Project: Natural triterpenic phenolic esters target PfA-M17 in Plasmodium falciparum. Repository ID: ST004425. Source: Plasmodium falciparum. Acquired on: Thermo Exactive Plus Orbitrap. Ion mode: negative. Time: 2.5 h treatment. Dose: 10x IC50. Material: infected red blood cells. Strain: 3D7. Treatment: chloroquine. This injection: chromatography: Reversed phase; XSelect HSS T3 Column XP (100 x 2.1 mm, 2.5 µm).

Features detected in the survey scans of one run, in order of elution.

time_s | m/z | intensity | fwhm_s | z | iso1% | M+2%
1261 | 441.287 | 4.5e5 | 8 | 1 | 43 | -
1263 | 515.372 | 7.8e5 | 23 | - | - | -
1263 | 496.374 | 7.1e5 | 8 | 1 | 27 | -
1263 | 472.329 | 4.4e5 | 8 | - | - | -
1263 | 399.358 | 1.9e6 | 8 | 1 | 22 | -
1263 | 343.295 | 1.2e6 | 5 | 1 | 21 | -
1263 | 568.431 | 9.9e5 | 6 | 1 | 31 | -
1263 | 797.638 | 5.5e5 | 4 | 1 | 53 | -
1264 | 465.331 | 3.5e6 | 7 | 1 | 30 | 5
1264 | 374.264 | 7.3e5 | 6 | 1 | 25 | -
1264 | 544.266 | 4.9e5 | 5 | - | - | -
1264 | 793.643 | 4.3e5 | 5 | 1 | 50 | -
1265 | 337.285 | 2.2e6 | 8 | 1 | 21 | -
1266 | 368.327 | 9.5e5 | 6 | 1 | 27 | -
1266 | 373.261 | 1.8e6 | 7 | - | - | -
1266 | 404.303 | 7.6e5 | 7 | - | - | -
1266 | 755.660 | 5.5e5 | 5 | 1 | 48 | -
1267 | 367.295 | 1.3e6 | 6 | 1 | 25 | -
1267 | 345.255 | 5.1e5 | 5 | - | - | -
1267 | 457.363 | 4.4e5 | 12 | 1 | 36 | -
1267 | 469.362 | 4.1e6 | 12 | 1 | 30 | 4
1267 | 399.321 | 2.1e6 | 7 | 1 | 23 | -
1267 | 475.390 | 2.0e6 | 5 | 1 | 26 | -
1267 | 443.347 | 5.6e5 | 11 | - | - | -
1267 | 474.394 | 4.8e5 | 5 | - | - | -
1268 | 380.279 | 4.9e5 | 6 | - | - | -
1268 | 499.337 | 4.4e5 | 7 | - | - | -
1268 | 324.253 | 4.3e5 | 8 | - | - | -
1268 | 384.274 | 2.9e6 | 5 | 1 | 23 | -
1269 | 425.301 | 4.7e6 | 5 | 1 | 24 | 4
1269 | 365.279 | 2.3e6 | 6 | 1 | 23 | -
1269 | 334.239 | 1.3e6 | 5 | 1 | 14 | -
1269 | 445.318 | 1.0e6 | 8 | 1 | 23 | 30
1269 | 568.503 | 8.8e5 | 11 | - | - | -
1269 | 409.342 | 7.0e5 | 15 | 1 | 26 | -
1269 | 381.311 | 4.3e5 | 21 | - | - | -
1270 | 461.314 | 6.1e5 | 7 | 1 | 22 | -
1270 | 430.327 | 5.1e5 | 6 | - | - | -
1270 | 370.278 | 4.3e5 | 7 | - | - | -
1271 | 485.358 | 1.2e6 | 9 | 1 | 25 | -
1271 | 283.263 | 4.0e6 | 12 | 1 | 21 | -
1271 | 263.164 | 3.1e6 | 6 | 1 | 19 | -
1271 | 471.378 | 1.3e6 | 19 | - | - | -
1271 | 433.307 | 9.8e5 | 6 | 1 | 20 | -
1271 | 414.284 | 6.8e5 | 17 | 1 | 24 | -
1271 | 311.222 | 4.6e5 | 5 | - | - | -
1272 | 355.295 | 3.8e6 | 6 | 1 | 23 | -
1272 | 430.279 | 2.0e6 | 5 | 1 | 25 | -
1272 | 443.384 | 1.3e6 | 6 | 1 | 28 | -
1272 | 391.272 | 1.3e6 | 6 | 1 | 20 | 28
1272 | 486.389 | 9.3e5 | 27 | - | - | -
1272 | 397.342 | 5.3e5 | 6 | 1 | 32 | -
1272 | 376.261 | 2.3e6 | 5 | 1 | 20 | -
1272 | 428.336 | 6.1e5 | 5 | 1 | 20 | -
1272 | 340.284 | 5.1e5 | 5 | - | - | -
1273 | 297.242 | 6.0e5 | 5 | - | - | -
1273 | 493.326 | 4.9e5 | 6 | 1 | 30 | -
1274 | 443.303 | 1.4e6 | 6 | 1 | 30 | 30
1274 | 453.368 | 1.3e6 | 10 | 1 | 29 | -
1274 | 495.378 | 4.8e5 | 14 | 1 | 28 | -
1275 | 399.358 | 1.2e6 | 5 | 1 | 24 | -
1275 | 393.311 | 8.0e5 | 8 | 1 | 28 | -
1275 | 359.290 | 5.8e5 | 8 | - | - | -
1276 | 451.352 | 6.1e5 | 10 | - | - | -
1276 | 368.279 | 6.7e5 | 12 | 1 | 22 | -
1277 | 470.358 | 6.8e5 | 6 | 1 | 23 | -
1277 | 337.204 | 4.8e5 | 5 | - | - | -
1277 | 319.226 | 2.9e6 | 7 | 1 | 21 | -
1277 | 465.331 | 2.9e6 | 6 | 1 | 27 | -
1277 | 672.185 | 7.5e5 | 10 | 1 | 44 | -
1278 | 399.285 | 1.6e6 | 7 | 1 | 22 | -
1278 | 790.123 | 5.1e5 | 11 | 1 | 42 | -
1278 | 630.175 | 4.8e5 | 10 | 1 | 37 | -
1279 | 428.347 | 1.3e6 | 5 | 1 | 25 | -
1279 | 431.311 | 1.3e6 | 5 | 1 | 22 | -
1279 | 378.336 | 1.0e6 | 7 | 1 | 24 | -
1279 | 384.253 | 9.1e5 | 5 | 1 | 26 | -
1279 | 368.327 | 5.8e5 | 5 | 1 | 21 | -
1279 | 414.313 | 5.4e5 | 6 | - | - | -
1279 | 374.253 | 4.7e6 | 5 | 1 | 24 | -
1279 | 404.303 | 1.5e6 | 5 | 1 | 18 | 32
1279 | 407.267 | 5.8e5 | 5 | 1 | 19 | 33
1280 | 425.301 | 2.2e6 | 5 | 1 | 25 | -
1280 | 457.399 | 6.5e5 | 8 | 1 | 30 | -
1280 | 290.175 | 4.5e5 | 5 | - | - | -
1280 | 475.390 | 4.3e6 | 6 | 1 | 30 | 4
1280 | 481.399 | 1.9e6 | 7 | 1 | 29 | -
1280 | 474.394 | 1.1e6 | 6 | - | - | -
1280 | 339.198 | 5.5e5 | 7 | 1 | 21 | -
1281 | 526.457 | 2.2e6 | 8 | 1 | 36 | -
1281 | 306.243 | 5.0e5 | 6 | - | - | -
1281 | 407.327 | 2.7e6 | 6 | 1 | 28 | -
1282 | 272.222 | 2.9e6 | 5 | 1 | 16 | -
1282 | 373.261 | 7.1e5 | 6 | 1 | 21 | -
1282 | 519.397 | 6.8e5 | 6 | 1 | 26 | -
1282 | 439.353 | 5.9e5 | 6 | - | - | -
1282 | 397.306 | 4.8e6 | 7 | 1 | 24 | 2
1282 | 423.321 | 3.1e6 | 6 | 1 | 26 | -
1282 | 412.317 | 8.9e5 | 5 | 1 | 26 | -
1282 | 340.248 | 5.4e5 | 7 | 1 | 22 | -
1282 | 522.281 | 4.8e5 | 5 | 1 | 27 | -
1283 | 455.347 | 6.4e5 | 8 | 1 | 27 | -
1284 | 337.285 | 2.6e6 | 9 | 1 | 22 | -
1284 | 495.342 | 1.5e6 | 5 | 1 | 27 | -
1284 | 411.358 | 8.8e5 | 8 | 1 | 26 | -
1284 | 290.211 | 4.8e5 | 5 | - | - | -
1284 | 769.675 | 2.1e6 | 5 | 1 | 51 | 13
1284 | 401.337 | 9.9e5 | 6 | 1 | 25 | -
1284 | 342.263 | 4.7e5 | 6 | - | - | -
1284 | 469.399 | 4.4e5 | 9 | - | - | -
1286 | 443.347 | 3.6e6 | 6 | 1 | 28 | 4
1286 | 357.311 | 1.6e6 | 6 | 1 | 25 | -
1286 | 473.321 | 8.3e5 | 6 | 1 | 29 | -
1286 | 445.326 | 6.9e5 | 6 | 1 | 30 | -
1286 | 397.342 | 5.1e5 | 6 | 1 | 25 | -
1287 | 401.300 | 3.8e6 | 7 | 1 | 22 | 2
1287 | 582.446 | 2.7e6 | 6 | 1 | 34 | 7
1287 | 469.435 | 1.8e6 | 8 | 1 | 32 | -
1287 | 432.382 | 1.6e6 | 7 | 1 | 29 | -
1287 | 418.290 | 1.1e6 | 6 | 1 | 11 | -
1287 | 297.253 | 4.4e5 | 6 | - | - | -
1288 | 481.363 | 7.0e5 | 12 | 1 | 31 | -
1288 | 528.472 | 5.0e5 | 6 | 1 | 32 | -
1289 | 468.378 | 7.7e5 | 8 | 1 | 30 | -
1289 | 640.524 | 7.4e5 | 4 | 1 | 39 | -
1289 | 423.358 | 4.4e5 | 6 | 1 | 30 | -
1291 | 346.239 | 1.1e6 | 5 | 1 | 22 | -
1291 | 459.334 | 6.1e5 | 5 | 1 | 33 | 27
1291 | 488.410 | 3.3e6 | 6 | - | - | -
1291 | 855.784 | 2.6e6 | 5 | 1 | 58 | 18
1291 | 533.412 | 1.6e6 | 6 | 1 | 30 | -
1291 | 503.421 | 6.7e5 | 6 | 1 | 28 | -
1292 | 286.237 | 1.1e6 | 6 | 1 | 18 | -
1292 | 532.416 | 7.4e5 | 6 | - | - | -
1293 | 354.264 | 6.2e5 | 11 | - | - | -
1293 | 522.282 | 5.1e5 | 6 | 1 | 27 | -
1295 | 338.269 | 9.7e5 | 6 | 1 | 19 | -
1295 | 582.375 | 7.7e5 | 10 | 1 | 29 | -
1295 | 373.269 | 7.6e5 | 6 | 1 | 17 | 14
1295 | 266.211 | 5.3e5 | 7 | 1 | 20 | -
1296 | 324.253 | 1.3e6 | 6 | 1 | 20 | -
1297 | 421.306 | 6.5e5 | 6 | 1 | 25 | -
1297 | 379.295 | 5.5e5 | 7 | 1 | 23 | -
1297 | 780.479 | 5.3e5 | 31 | - | - | -
1298 | 475.391 | 3.2e6 | 5 | 1 | 26 | 4
1298 | 519.397 | 7.4e5 | 5 | 1 | 27 | -
1298 | 272.222 | 1.0e6 | 5 | 1 | 16 | -
1298 | 455.420 | 1.0e6 | 5 | 1 | 30 | -
1298 | 474.394 | 8.8e5 | 5 | - | - | -
1299 | 428.311 | 2.5e6 | 6 | 1 | 24 | 4
1299 | 459.334 | 8.8e5 | 5 | 1 | 26 | 32
1299 | 435.321 | 6.4e5 | 6 | 1 | 29 | -
1299 | 423.358 | 4.6e5 | 6 | 1 | 27 | -
1302 | 359.290 | 2.9e6 | 14 | 1 | 22 | -
1302 | 498.390 | 5.2e5 | 6 | 1 | 26 | -
1303 | 385.342 | 1.9e6 | 5 | 1 | 24 | -
1303 | 299.269 | 1.3e6 | 14 | 1 | 19 | -
1303 | 427.316 | 4.5e5 | 11 | 1 | 23 | -
1304 | 500.277 | 1.1e6 | 5 | 1 | 28 | -
1304 | 445.327 | 5.4e5 | 6 | 1 | 23 | -
1305 | 385.306 | 9.1e5 | 6 | 1 | 23 | -
1305 | 382.295 | 6.2e5 | 6 | 1 | 24 | -
1306 | 484.374 | 8.6e5 | 7 | 1 | 27 | -
1306 | 469.399 | 6.8e5 | 6 | 1 | 26 | -
1306 | 521.394 | 1.0e6 | 6 | 1 | 31 | -
1307 | 334.238 | 1.2e6 | 6 | 1 | 20 | -
1307 | 384.253 | 8.5e5 | 5 | 1 | 25 | -
1309 | 434.289 | 5.3e5 | 8 | - | - | -
1309 | 485.358 | 1.7e6 | 6 | 1 | 28 | 5
1309 | 406.343 | 9.0e5 | 9 | 1 | 28 | -
1310 | 455.348 | 7.5e5 | 7 | 1 | 27 | -
1311 | 468.331 | 5.8e5 | 7 | 1 | 31 | -
1311 | 492.404 | 4.9e5 | 8 | 1 | 30 | -
1311 | 269.247 | 4.7e5 | 11 | - | - | -
1313 | 415.353 | 2.1e6 | 11 | 1 | 24 | -
1313 | 498.353 | 5.3e5 | 7 | 1 | 27 | -
1314 | 488.410 | 3.1e6 | 6 | - | - | -
1314 | 455.384 | 1.7e6 | 24 | 1 | 30 | 4
1314 | 317.211 | 7.2e5 | 25 | 1 | 23 | -
1314 | 503.422 | 6.4e5 | 5 | 1 | 29 | -
1314 | 463.365 | 5.2e5 | 6 | 1 | 28 | 29
1314 | 428.384 | 4.6e5 | 3 | - | - | -
1314 | 855.784 | 2.8e6 | 4 | 1 | 55 | 15
1314 | 533.412 | 1.6e6 | 6 | 1 | 28 | 5
1314 | 765.680 | 9.4e5 | 4 | 1 | 49 | 11
1314 | 861.546 | 8.9e5 | 87 | 1 | 50 | -
1314 | 532.416 | 7.6e5 | 6 | - | - | -
1314 | 885.546 | 7.3e5 | 52 | - | - | -
1314 | 337.285 | 6.8e5 | 6 | 1 | 20 | -
1314 | 747.515 | 6.7e5 | 47 | 1 | 39 | -
1315 | 783.691 | 9.5e5 | 4 | 1 | 53 | 13
1316 | 411.322 | 3.1e6 | 6 | 1 | 26 | 3
1316 | 830.494 | 5.8e5 | 24 | 1 | 52 | 16
1316 | 427.403 | 5.5e5 | 6 | 1 | 30 | -
1316 | 391.272 | 3.2e6 | 5 | 1 | 22 | 32
1316 | 400.305 | 2.7e6 | 6 | 1 | 27 | 3
1316 | 483.379 | 1.1e6 | 6 | 1 | 30 | -
1316 | 413.337 | 4.4e5 | 12 | 1 | 26 | 26
1316 | 443.347 | 4.3e5 | 8 | 1 | 29 | -
1317 | 449.337 | 1.0e6 | 5 | 1 | 31 | -
1318 | 354.264 | 8.9e5 | 6 | 1 | 20 | -
1318 | 429.331 | 5.7e5 | 7 | 1 | 26 | -
1319 | 447.334 | 1.3e6 | 7 | 1 | 27 | -
1319 | 370.258 | 6.5e5 | 6 | 1 | 21 | -
1320 | 497.394 | 6.0e5 | 7 | 1 | 29 | -
1320 | 528.271 | 4.7e5 | 6 | 1 | 32 | -
1321 | 471.379 | 2.1e6 | 7 | 1 | 27 | 5
1321 | 339.300 | 6.4e5 | 8 | 1 | 22 | -
1321 | 395.290 | 4.4e5 | 8 | 1 | 24 | -
1321 | 466.363 | 8.2e5 | 6 | 1 | 29 | -
1323 | 482.395 | 4.6e5 | 7 | 1 | 30 | -
1324 | 457.400 | 7.6e5 | 8 | 1 | 28 | -
1324 | 395.363 | 8.0e5 | 8 | 1 | 27 | -
1325 | 568.504 | 6.0e5 | 15 | 1 | 38 | -
1326 | 387.322 | 8.7e5 | 14 | 1 | 27 | -
1328 | 357.311 | 6.6e5 | 11 | 1 | 21 | -
1329 | 469.436 | 6.1e5 | 6 | 1 | 31 | -
1330 | 599.318 | 9.3e5 | 6 | 1 | 30 | -
1332 | 326.269 | 7.5e5 | 6 | 1 | 21 | -
1334 | 526.457 | 1.7e6 | 7 | 1 | 33 | 5
1334 | 457.400 | 1.0e6 | 7 | 1 | 31 | 11
1334 | 337.285 | 9.5e5 | 6 | 1 | 21 | -
1335 | 524.298 | 5.7e5 | 6 | 1 | 25 | -
1336 | 511.302 | 8.8e5 | 6 | 1 | 28 | -
1336 | 417.324 | 6.6e5 | 7 | 1 | 24 | 37
1337 | 448.305 | 2.8e6 | 6 | 1 | 26 | 4
1337 | 441.368 | 1.2e6 | 8 | 1 | 28 | -
1337 | 269.248 | 8.1e5 | 8 | 1 | 18 | -
1338 | 381.347 | 4.9e5 | 7 | 1 | 26 | -
1339 | 345.275 | 3.8e6 | 7 | 1 | 24 | 2
1339 | 396.347 | 1.2e6 | 14 | 1 | 25 | -
1339 | 372.253 | 7.7e5 | 6 | 1 | 23 | -
1339 | 447.334 | 2.4e6 | 6 | 1 | 28 | 31
1339 | 400.305 | 1.7e6 | 6 | 1 | 23 | 4
1339 | 492.404 | 7.8e5 | 13 | 1 | 32 | -
1341 | 469.399 | 5.6e5 | 6 | 1 | 30 | -
1342 | 401.337 | 4.7e5 | 8 | 1 | 24 | -
1344 | 469.363 | 1.9e6 | 6 | 1 | 28 | 4
1344 | 445.319 | 5.9e5 | 6 | 1 | 27 | 25
1344 | 466.363 | 5.9e5 | 6 | 1 | 29 | -
1346 | 457.400 | 2.3e6 | 6 | 1 | 28 | 4
1346 | 395.363 | 5.2e5 | 7 | 1 | 25 | -
